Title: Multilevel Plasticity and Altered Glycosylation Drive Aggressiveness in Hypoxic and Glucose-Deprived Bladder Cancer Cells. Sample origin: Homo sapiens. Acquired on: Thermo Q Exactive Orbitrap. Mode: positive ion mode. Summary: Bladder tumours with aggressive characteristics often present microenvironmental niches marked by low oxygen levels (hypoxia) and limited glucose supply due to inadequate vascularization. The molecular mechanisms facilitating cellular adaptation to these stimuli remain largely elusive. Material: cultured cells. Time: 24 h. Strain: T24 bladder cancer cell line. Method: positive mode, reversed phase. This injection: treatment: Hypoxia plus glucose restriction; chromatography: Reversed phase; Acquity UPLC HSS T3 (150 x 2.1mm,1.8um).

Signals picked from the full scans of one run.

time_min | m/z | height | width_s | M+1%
0.03 | 136.031 | 1.2e5 | 7 | -
0.03 | 120.028 | 5.8e4 | 9 | -
0.04 | 90.009 | 1.1e5 | 10 | -
0.04 | 111.039 | 8.8e4 | 11 | -
0.04 | 207.985 | 5.3e4 | 8 | -
0.06 | 100.084 | 5.8e4 | 12 | -
0.08 | 130.043 | 6.1e4 | 39 | -
0.10 | 135.980 | 1.7e5 | 6 | -
0.12 | 83.039 | 6.7e4 | 8 | -
0.12 | 167.954 | 6.2e4 | 16 | -
0.12 | 124.076 | 5.3e4 | 14 | -
0.12 | 114.059 | 5.0e4 | 14 | -
0.17 | 113.932 | 1.3e5 | 24 | -
0.17 | 183.174 | 4.8e4 | 10 | -
0.19 | 512.476 | 5.7e4 | 15 | -
0.19 | 86.506 | 5.3e4 | 8 | -
0.21 | 98.516 | 7.8e4 | 26 | -
0.21 | 142.966 | 6.6e4 | 32 | -
0.23 | 113.997 | 1.3e5 | 16 | -
0.23 | 117.935 | 5.1e4 | 16 | -
0.25 | 172.112 | 6.6e4 | 40 | -
0.25 | 130.972 | 6.5e4 | 16 | -
0.25 | 246.862 | 6.4e4 | 13 | -
0.25 | 247.904 | 6.4e4 | 12 | -
0.25 | 130.159 | 5.3e4 | 17 | -
0.28 | 84.012 | 6.4e4 | 19 | -
0.28 | 182.029 | 5.5e4 | 9 | -
0.28 | 179.118 | 5.0e4 | 17 | -
0.30 | 113.970 | 7.8e4 | 12 | -
0.30 | 136.030 | 6.9e4 | 12 | -
0.30 | 112.095 | 5.9e4 | 27 | -
0.30 | 175.112 | 5.1e4 | 31 | -
0.32 | 160.972 | 8.8e4 | 23 | -
0.32 | 119.040 | 5.6e4 | 9 | -
0.34 | 99.014 | 2.7e5 | 13 | -
0.34 | 219.031 | 6.9e4 | 23 | -
0.34 | 178.991 | 6.4e4 | 29 | -
0.36 | 92.523 | 6.0e4 | 5 | -
0.36 | 143.143 | 5.2e4 | 5 | -
0.38 | 90.009 | 1.4e5 | 17 | -
